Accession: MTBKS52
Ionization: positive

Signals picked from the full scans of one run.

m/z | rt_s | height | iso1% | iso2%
567.570 | 951 | 2.6e1 | - | -
551.555 | 951 | 1.9e1 | - | -
700.664 | 951 | 1.7e1 | - | -
692.727 | 952 | 2.6e1 | - | -
609.612 | 952 | 2.3e1 | - | -
617.576 | 952 | 2.3e1 | - | -
686.671 | 952 | 1.9e1 | - | -
523.519 | 952 | 1.5e1 | - | -
138.974 | 952 | 1.2e1 | - | -
140.999 | 952 | 3.9e1 | - | -
536.518 | 952 | 3.6e1 | - | -
538.544 | 952 | 3.3e1 | - | -
574.544 | 952 | 2.2e1 | - | -
665.704 | 952 | 1.5e1 | - | -
286.922 | 952 | 1.2e1 | - | -
562.535 | 953 | 3.9e1 | - | -
576.563 | 953 | 3.2e1 | - | -
560.519 | 953 | 2.8e1 | - | -
649.660 | 953 | 2.1e1 | - | -
702.686 | 953 | 1.7e1 | - | -
841.527 | 953 | 1.0e1 | - | -
519.484 | 953 | 9.1e0 | - | -
690.689 | 953 | 2.3e1 | - | -
667.694 | 953 | 1.8e1 | - | -
591.570 | 954 | 3.1e1 | - | -
650.663 | 954 | 2.9e1 | - | -
546.509 | 954 | 2.2e1 | - | -
534.510 | 954 | 2.0e1 | - | -
680.695 | 954 | 2.0e1 | - | -
629.593 | 954 | 1.5e1 | - | -
598.533 | 954 | 1.3e1 | - | -
101.010 | 954 | 1.8e1 | - | -
533.484 | 954 | 1.2e1 | - | -
685.648 | 954 | 1.2e1 | - | -
518.482 | 954 | 1.1e1 | - | -
495.827 | 954 | 7.1e0 | - | -
538.535 | 955 | 3.9e1 | - | -
927.244 | 955 | 1.6e1 | - | -
497.488 | 955 | 8.1e0 | - | -
540.559 | 955 | 3.1e1 | - | -
482.464 | 955 | 1.6e1 | - | -
101.509 | 955 | 1.4e1 | - | -
199.182 | 955 | 7.1e0 | - | -
608.621 | 956 | 3.8e1 | - | -
595.609 | 956 | 2.3e1 | - | -
672.632 | 956 | 2.2e1 | - | -
691.707 | 956 | 9.1e0 | - | -
693.666 | 956 | 7.3e0 | - | -
620.621 | 956 | 3.7e1 | - | -
673.629 | 956 | 2.2e1 | - | -
640.607 | 956 | 1.8e1 | - | -
643.603 | 956 | 1.7e1 | - | -
696.657 | 956 | 1.4e1 | - | -
173.081 | 956 | 8.1e0 | - | -
136.021 | 957 | 1.6e1 | - | -
520.492 | 957 | 1.5e1 | - | -
250.185 | 957 | 1.2e1 | - | -
588.559 | 957 | 3.9e1 | - | -
524.530 | 957 | 2.8e1 | - | -
621.622 | 957 | 2.5e1 | - | -
674.671 | 957 | 2.3e1 | - | -
245.885 | 957 | 1.6e1 | - | -
559.494 | 957 | 1.2e1 | - | -
682.599 | 957 | 1.2e1 | - | -
171.150 | 957 | 9.1e0 | - | -
259.155 | 957 | 6.6e0 | - | -
581.594 | 958 | 3.2e1 | - | -
494.481 | 958 | 1.9e1 | - | -
597.636 | 958 | 1.1e1 | - | -
228.200 | 958 | 7.1e0 | - | -
662.660 | 958 | 2.8e1 | - | -
112.522 | 958 | 2.7e1 | - | -
146.981 | 958 | 2.5e1 | - | -
339.346 | 958 | 2.4e1 | - | -
103.957 | 958 | 1.7e1 | - | -
525.536 | 958 | 1.6e1 | - | -
384.359 | 958 | 1.5e1 | - | -
746.762 | 958 | 1.0e1 | - | -
393.307 | 958 | 1.0e1 | - | -
602.567 | 959 | 3.3e1 | - | -
593.594 | 959 | 2.9e1 | - | -
644.617 | 959 | 2.7e1 | - | -
715.212 | 959 | 1.7e1 | - | -
535.514 | 959 | 1.7e1 | - | -
512.525 | 959 | 2.4e1 | - | -
658.634 | 959 | 2.2e1 | - | -
506.474 | 959 | 1.8e1 | - | -
684.672 | 959 | 1.3e1 | - | -
640.695 | 959 | 9.1e0 | - | -
632.613 | 960 | 3.5e1 | - | -
601.542 | 960 | 2.5e1 | - | -
617.562 | 960 | 2.4e1 | - | -
589.546 | 960 | 2.3e1 | - | -
485.503 | 960 | 6.1e0 | - | -
646.630 | 960 | 3.5e1 | - | -
574.531 | 960 | 2.6e1 | - | -
532.498 | 960 | 1.7e1 | - | -
523.501 | 960 | 1.5e1 | - | -
453.796 | 960 | 1.2e1 | - | -
511.514 | 960 | 1.0e1 | - | -
639.159 | 960 | 8.1e0 | - | -
608.614 | 961 | 3.9e1 | - | -
596.617 | 961 | 3.3e1 | - | -
186.984 | 961 | 2.3e1 | - | -
637.636 | 961 | 2.2e1 | - | -
730.595 | 961 | 1.0e1 | - | -
184.990 | 961 | 4.0e1 | - | -
582.607 | 961 | 3.8e1 | - | -
577.546 | 961 | 2.6e1 | - | -
112.520 | 961 | 2.5e1 | - | -
603.572 | 961 | 2.2e1 | - | -
273.169 | 961 | 1.3e1 | - | -
634.622 | 962 | 3.6e1 | - | -
510.505 | 962 | 3.3e1 | - | -
534.507 | 962 | 3.2e1 | - | -
616.595 | 962 | 2.7e1 | - | -
539.544 | 962 | 2.5e1 | - | -
498.507 | 962 | 2.0e1 | - | -
655.613 | 962 | 1.3e1 | - | -
621.612 | 963 | 2.6e1 | - | -
642.596 | 963 | 2.2e1 | - | -
600.559 | 963 | 2.0e1 | - | -
535.500 | 963 | 1.3e1 | - | -
524.523 | 963 | 3.3e1 | - | -
546.511 | 963 | 1.7e1 | - | -
149.025 | 963 | 1.2e1 | - | -
565.556 | 964 | 2.7e1 | - | -
656.614 | 964 | 1.7e1 | - | -
158.960 | 964 | 5.1e0 | - | -
525.516 | 964 | 2.1e1 | - | -
661.651 | 964 | 1.9e1 | - | -
141.960 | 964 | 1.4e1 | - | -
726.689 | 964 | 1.1e1 | - | -
101.506 | 964 | 1.0e1 | - | -
633.610 | 965 | 2.3e1 | - | -
673.640 | 965 | 1.5e1 | - | -
671.620 | 965 | 1.2e1 | - | -
331.201 | 965 | 6.1e0 | - | -
355.284 | 965 | 5.9e0 | - | -
770.770 | 965 | 4.1e0 | - | -
605.591 | 965 | 3.2e1 | - | -
588.559 | 965 | 3.1e1 | - | -
508.485 | 965 | 2.2e1 | - | -
114.015 | 965 | 8.8e0 | - | -
644.610 | 966 | 3.0e1 | - | -
182.968 | 966 | 2.8e1 | - | -
583.618 | 966 | 1.9e1 | - | -
704.705 | 966 | 1.7e1 | - | -
110.023 | 966 | 1.0e1 | - | -
703.655 | 966 | 8.3e0 | - | -
717.701 | 966 | 8.1e0 | - | -
497.493 | 966 | 8.1e0 | - | -
102.129 | 966 | 2.8e1 | - | -
678.700 | 966 | 2.8e1 | - | -
595.620 | 966 | 2.0e1 | - | -
506.471 | 966 | 1.4e1 | - | -
480.450 | 966 | 1.3e1 | - | -
528.548 | 966 | 1.1e1 | - | -
569.489 | 966 | 1.0e1 | - | -
507.466 | 966 | 1.0e1 | - | -
149.940 | 966 | 9.8e0 | - | -
531.449 | 966 | 9.7e0 | - | -
630.601 | 967 | 2.9e1 | - | -
563.537 | 967 | 1.7e1 | - | -
669.626 | 967 | 1.7e1 | - | -
715.198 | 967 | 1.6e1 | - | -
476.418 | 967 | 8.1e0 | - | -
526.534 | 967 | 2.3e1 | - | -
103.958 | 967 | 2.0e1 | - | -
718.707 | 967 | 2.0e1 | - | -
555.568 | 967 | 1.6e1 | - | -
129.991 | 967 | 6.9e0 | - | -
707.492 | 967 | 6.1e0 | - | -
564.548 | 968 | 3.7e1 | - | -
648.648 | 968 | 3.6e1 | - | -
102.076 | 968 | 1.6e1 | - | -
625.649 | 968 | 1.5e1 | - | -
215.135 | 968 | 1.1e1 | - | -
574.539 | 968 | 3.0e1 | - | -
536.518 | 968 | 2.7e1 | - | -
406.333 | 968 | 2.3e1 | - | -
532.490 | 968 | 1.7e1 | - | -
677.695 | 968 | 1.5e1 | - | -
102.097 | 968 | 1.2e1 | - | -
645.625 | 969 | 2.5e1 | - | -
649.640 | 969 | 2.1e1 | - | -
537.522 | 969 | 2.1e1 | - | -
684.673 | 969 | 1.5e1 | - | -
708.702 | 969 | 1.5e1 | - | -
101.511 | 969 | 9.0e0 | - | -
554.568 | 969 | 3.4e1 | - | -
660.653 | 969 | 2.8e1 | - | -
621.629 | 969 | 2.6e1 | - | -
690.696 | 969 | 2.3e1 | - | -
676.667 | 969 | 2.3e1 | - | -
605.595 | 969 | 2.2e1 | - | -
511.506 | 969 | 1.6e1 | - | -
142.990 | 969 | 1.0e1 | - | -
616.581 | 970 | 2.9e1 | - | -
111.523 | 970 | 2.8e1 | - | -
